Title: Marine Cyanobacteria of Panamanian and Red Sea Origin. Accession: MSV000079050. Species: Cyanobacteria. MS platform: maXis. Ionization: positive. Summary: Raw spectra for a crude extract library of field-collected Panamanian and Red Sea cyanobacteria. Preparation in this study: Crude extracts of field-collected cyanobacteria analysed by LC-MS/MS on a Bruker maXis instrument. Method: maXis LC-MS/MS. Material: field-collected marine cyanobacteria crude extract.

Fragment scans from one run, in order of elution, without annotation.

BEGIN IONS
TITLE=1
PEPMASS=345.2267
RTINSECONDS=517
345.2222 100
343.2051 80
189.0749 13
201.1637 12
271.1546 9
147.1194 9
123.1124 8
300.6790 7
191.0377 7
60.0198 7
195.1110 6
216.0795 6
148.0324 5
285.0677 5
241.1057 5
217.1072 5
241.1967 5
200.1590 4
245.1414 4
END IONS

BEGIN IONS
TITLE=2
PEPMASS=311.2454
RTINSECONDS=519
291.1640 100
309.1693 100
309.2234 71
109.0995 48
309.1319 40
95.0874 40
135.1166 35
93.0742 32
177.1627 31
191.1790 30
205.1982 30
163.1811 27
207.2103 25
261.2605 25
199.0025 24
149.1386 23
52.9212 22
105.0698 22
169.0637 22
175.0060 22
107.0834 21
135.0392 21
END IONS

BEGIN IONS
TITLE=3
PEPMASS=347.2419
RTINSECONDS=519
347.2392 100
345.2221 59
309.2313 13
175.0607 13
307.1323 11
241.1870 11
202.0808 11
215.1812 11
229.1944 11
231.1236 10
147.1203 10
193.0190 10
239.1529 9
168.0876 9
243.1213 9
139.9903 9
142.0781 9
326.1455 8
169.0146 8
314.1199 8
233.1223 8
325.1476 8
END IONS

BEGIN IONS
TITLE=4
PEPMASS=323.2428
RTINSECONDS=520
323.2397 100
321.2235 51
163.0547 24
109.1004 13
273.2576 12
175.1461 11
209.0947 9
137.1377 8
133.1020 8
163.1441 7
203.1735 7
147.1424 6
177.1655 6
219.2082 6
213.1670 6
245.2251 6
135.1189 6
105.0678 6
205.1997 5
212.1288 5
133.0701 5
121.1011 5
END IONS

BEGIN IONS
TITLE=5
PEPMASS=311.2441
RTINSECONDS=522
311.2413 100
309.2260 19
109.1014 11
171.1206 10
209.0437 8
163.1497 7
193.1987 7
262.1605 6
287.1337 6
233.0808 6
265.1286 6
261.2560 5
150.1370 5
205.1910 5
149.1316 4
END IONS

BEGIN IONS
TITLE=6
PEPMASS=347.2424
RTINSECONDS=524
347.2401 100
345.2243 86
175.0588 12
215.0907 12
217.1042 12
285.1612 9
211.1439 9
345.3206 9
213.0741 9
177.0533 9
323.1939 8
183.1158 7
309.2197 7
144.0879 7
195.1205 7
231.1222 6
109.1003 6
297.2577 6
344.2094 6
245.1349 6
232.1207 6
187.1457 5
END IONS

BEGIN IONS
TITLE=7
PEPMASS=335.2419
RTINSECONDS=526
335.2391 100
333.2247 81
147.1150 18
95.0847 17
135.1146 17
121.1014 14
161.0419 13
175.0567 13
285.2559 12
189.1636 11
137.0434 11
122.1015 11
205.1955 10
217.1022 9
109.1020 9
133.1026 9
143.0803 9
149.1300 9
179.1820 8
198.1281 8
175.1473 8
177.1640 7
END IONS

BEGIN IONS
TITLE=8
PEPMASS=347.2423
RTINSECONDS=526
347.2405 100
345.2240 81
161.0415 18
271.2576 13
345.3319 11
145.1034 11
305.2342 10
309.2187 10
119.0840 10
345.1728 10
230.1096 10
177.0736 9
159.1165 8
246.1448 8
181.1039 8
253.1964 8
147.0300 8
237.1610 7
121.1093 7
187.0290 7
251.1845 7
173.1380 7
END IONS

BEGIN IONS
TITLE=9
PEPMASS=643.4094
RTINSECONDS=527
341.1793 100
342.1839 35
347.2303 21
335.2426 15
343.2048 13
345.2207 13
333.2278 12
319.2209 11
323.2350 11
335.2114 11
365.2419 10
377.2508 10
359.1817 10
367.2042 10
331.9984 8
410.3195 8
604.2673 8
309.2131 7
325.2107 7
337.1633 7
245.0775 6
326.2002 6
END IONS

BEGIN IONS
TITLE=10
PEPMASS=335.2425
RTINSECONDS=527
335.2401 100
333.2239 72
287.2711 15
333.2816 14
161.0401 11
259.1480 10
153.0321 9
285.2588 9
147.1178 9
121.1024 8
333.1564 7
123.1175 7
260.9991 7
148.0362 7
164.1505 7
172.1263 7
182.8532 7
259.2448 7
261.1696 7
149.0506 6
107.0877 6
119.0941 6
END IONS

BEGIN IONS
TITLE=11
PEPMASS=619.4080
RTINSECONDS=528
341.1773 100
342.1796 36
359.1900 10
311.2390 9
343.1980 8
617.3775 8
335.1883 7
345.2206 7
199.1232 7
325.2065 7
321.1664 6
466.3610 6
357.1647 6
287.1944 6
301.2049 6
335.2278 6
480.2320 6
294.1964 5
293.1789 5
317.1781 5
283.1126 5
343.1736 4
END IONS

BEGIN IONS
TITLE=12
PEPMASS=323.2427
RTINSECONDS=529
323.2391 100
321.2260 41
273.2560 19
149.1333 15
109.1007 15
163.1497 15
133.1001 12
162.0501 11
107.0849 11
137.1314 11
177.1584 8
191.1756 8
161.1330 7
96.0926 7
111.1140 7
147.1196 7
135.1166 7
135.0256 7
164.0599 7
119.0875 6
179.1768 6
149.0431 6
END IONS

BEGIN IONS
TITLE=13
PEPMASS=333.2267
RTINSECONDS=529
333.2236 100
149.0401 12
225.0382 11
245.1398 11
175.0577 10
161.0453 9
191.0881 9
316.1750 9
189.0733 8
105.0699 8
203.1759 8
123.1157 8
274.1874 7
150.0443 7
136.9935 7
217.1013 6
279.0880 6
172.0007 6
226.1672 6
273.1646 6
121.1004 6
159.1156 6
END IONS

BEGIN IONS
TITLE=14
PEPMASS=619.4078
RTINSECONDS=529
341.1800 100
342.1860 29
359.1942 13
345.2218 12
317.1777 9
343.1844 8
536.3062 7
176.9556 7
302.2077 6
323.2442 6
360.1942 6
363.1336 6
215.1661 6
300.2029 6
364.2481 6
431.2290 6
617.3746 5
223.0616 5
END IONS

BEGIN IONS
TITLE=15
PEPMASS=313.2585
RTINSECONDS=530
313.2551 100
311.2411 85
261.2554 10
191.1751 8
123.1154 7
109.1024 7
111.1220 6
163.1469 6
295.2362 5
END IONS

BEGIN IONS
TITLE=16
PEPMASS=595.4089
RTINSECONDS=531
317.1780 100
335.1889 44
318.1853 18
319.1916 13
341.1786 12
316.2297 11
336.1943 11
147.0542 8
335.2353 7
342.2319 7
593.3749 7
115.0745 7
450.0486 7
569.0305 7
241.1131 7
285.1270 6
593.3296 5
553.2696 5
592.3295 5
297.1292 5
273.1297 5
303.2188 5
END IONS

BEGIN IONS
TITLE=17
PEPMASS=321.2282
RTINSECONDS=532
321.2255 100
319.2210 27
119.0847 25
163.0555 24
274.2567 23
149.0480 20
317.1812 18
273.2642 16
95.0990 15
177.0720 15
319.2799 15
177.1038 15
301.2691 15
189.1696 14
107.0933 14
217.2068 14
161.1346 13
191.0856 12
162.0469 12
203.1077 12
279.2395 12
151.0789 11
END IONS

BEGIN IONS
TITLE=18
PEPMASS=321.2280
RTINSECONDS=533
321.2242 100
319.2250 38
319.1491 22
135.1180 21
107.0876 21
105.0679 20
119.0834 19
189.1608 17
319.1771 17
319.2834 16
133.1051 14
224.1803 14
149.1366 12
223.0607 12
153.0361 11
304.2178 11
149.0382 11
225.0491 10
303.2350 10
319.1186 10
191.1786 10
121.0993 9
END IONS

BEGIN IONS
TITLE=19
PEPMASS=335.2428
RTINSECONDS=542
335.2395 100
333.2234 33
149.0417 18
333.2793 15
189.1677 10
163.1479 10
149.1312 9
150.0468 9
147.1205 8
159.1192 8
163.0577 6
171.1078 6
175.0591 6
287.2693 6
161.0428 5
189.0718 5
314.7199 5
131.1095 5
303.2677 5
205.1980 5
165.0775 5
147.0857 5
END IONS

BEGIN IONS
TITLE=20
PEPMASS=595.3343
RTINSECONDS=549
595.3312 100
577.3156 34
551.3013 12
552.3065 12
523.3005 11
549.3057 11
578.3199 10
552.3506 9
341.1762 8
593.3074 7
302.7031 7
337.2539 7
562.2917 7
343.2018 7
567.3358 6
477.2583 6
583.4669 6
219.0494 6
583.2459 6
463.2499 5
593.3563 5
159.1180 5
END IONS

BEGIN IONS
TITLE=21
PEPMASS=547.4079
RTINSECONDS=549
311.1878 100
293.1791 41
329.2001 39
312.1929 25
330.1996 13
294.1804 12
380.1716 10
331.2054 10
329.2719 10
175.1532 9
545.2785 9
545.3642 8
329.1373 8
211.1510 8
371.2451 8
305.1408 7
274.1288 7
545.4418 6
457.2972 6
545.1920 5
544.4497 5
477.3311 5
END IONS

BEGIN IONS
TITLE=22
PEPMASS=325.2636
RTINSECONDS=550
323.2381 100
109.0998 56
149.1321 35
135.1149 25
121.1018 25
163.1475 22
107.0863 21
273.2568 19
93.0685 17
165.1626 17
191.1805 15
105.0690 15
97.1011 13
123.1148 12
145.0675 12
205.1990 12
137.1318 11
219.2099 11
111.1174 11
151.1462 11
177.1637 11
179.1798 11
END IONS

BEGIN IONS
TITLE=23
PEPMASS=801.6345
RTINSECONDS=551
547.4041 100
311.1888 81
548.4095 50
293.1775 33
329.2012 32
312.1945 20
330.2046 14
294.1799 12
313.1926 11
549.4197 10
465.3284 9
798.3860 7
481.2633 7
455.3144 6
429.2609 6
551.3992 6
423.3568 6
135.1178 5
416.2950 5
463.3078 5
467.3011 5
393.3429 5
END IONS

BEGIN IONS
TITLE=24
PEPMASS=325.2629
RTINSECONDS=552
323.2374 100
137.1330 34
149.1282 32
109.1007 29
135.1154 23
205.1933 21
123.1167 21
323.1045 21
95.0846 19
191.1777 18
275.2773 18
198.0609 16
136.1183 16
209.1155 16
280.1468 15
129.0710 15
203.1479 15
119.0845 14
233.2386 14
267.1331 14
148.0445 14
305.2115 13
END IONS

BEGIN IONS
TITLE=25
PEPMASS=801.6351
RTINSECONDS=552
311.1903 100
547.4012 66
293.1790 49
548.4067 36
329.1983 28
312.1924 14
330.2065 11
551.4042 9
549.4081 7
359.2482 6
427.2245 6
371.2355 5
547.3405 5
467.3559 5
463.2852 5
565.4113 5
430.2845 4
186.0972 4
273.1803 4
473.3158 4
294.1760 4
389.0378 4
END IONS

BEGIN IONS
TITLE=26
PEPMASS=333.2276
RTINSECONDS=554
224.1302 100
333.2275 86
175.0599 51
189.0703 41
331.2206 39
163.0602 36
311.1956 36
191.0898 33
293.1762 30
177.0708 27
163.1507 26
219.2084 25
128.0689 25
313.2668 24
315.2292 24
150.0916 23
199.1597 23
245.1409 23
260.8484 23
146.1055 22
147.1161 20
152.1073 20
END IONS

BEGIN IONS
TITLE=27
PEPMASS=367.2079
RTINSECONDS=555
367.2060 100
365.2684 36
107.0855 36
157.1035 33
365.1302 30
323.2282 28
365.1927 28
347.2445 24
143.0923 20
125.0975 19
321.2485 17
119.0846 17
307.3027 16
349.2437 16
147.1198 16
213.0760 16
123.1199 15
295.2054 15
184.1276 15
324.2438 13
END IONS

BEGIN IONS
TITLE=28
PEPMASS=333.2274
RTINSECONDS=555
224.1300 100
163.0594 30
333.2251 29
203.0871 27
311.1849 24
177.0695 23
331.2762 23
145.1024 22
239.2431 20
273.1133 18
163.1482 18
107.0843 17
189.0723 16
293.1801 14
256.1195 14
147.0231 13
157.1011 13
175.1559 13
205.1031 13
135.0786 13
203.1748 13
162.0521 11
END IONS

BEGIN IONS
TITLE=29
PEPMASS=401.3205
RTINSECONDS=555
359.2374 100
361.2523 77
360.2435 31
362.2545 21
399.3262 21
311.1835 18
377.2508 17
399.2773 15
329.2000 13
378.2601 12
381.2763 10
357.2209 10
358.2223 9
399.2362 9
363.2610 9
293.1795 8
399.3660 8
316.1113 7
399.1709 7
152.0447 7
381.3164 6
358.1899 6
END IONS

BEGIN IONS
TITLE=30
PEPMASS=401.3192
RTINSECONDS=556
359.2377 100
361.2539 86
360.2385 31
377.2429 17
399.2738 14
357.2193 14
362.2583 14
358.2249 13
399.1866 13
293.1740 12
379.2618 12
311.1892 11
329.2003 11
399.2361 9
399.3200 9
215.1229 8
382.2426 7
304.1964 7
189.0718 6
243.1276 6
100.0710 6
340.6754 6
END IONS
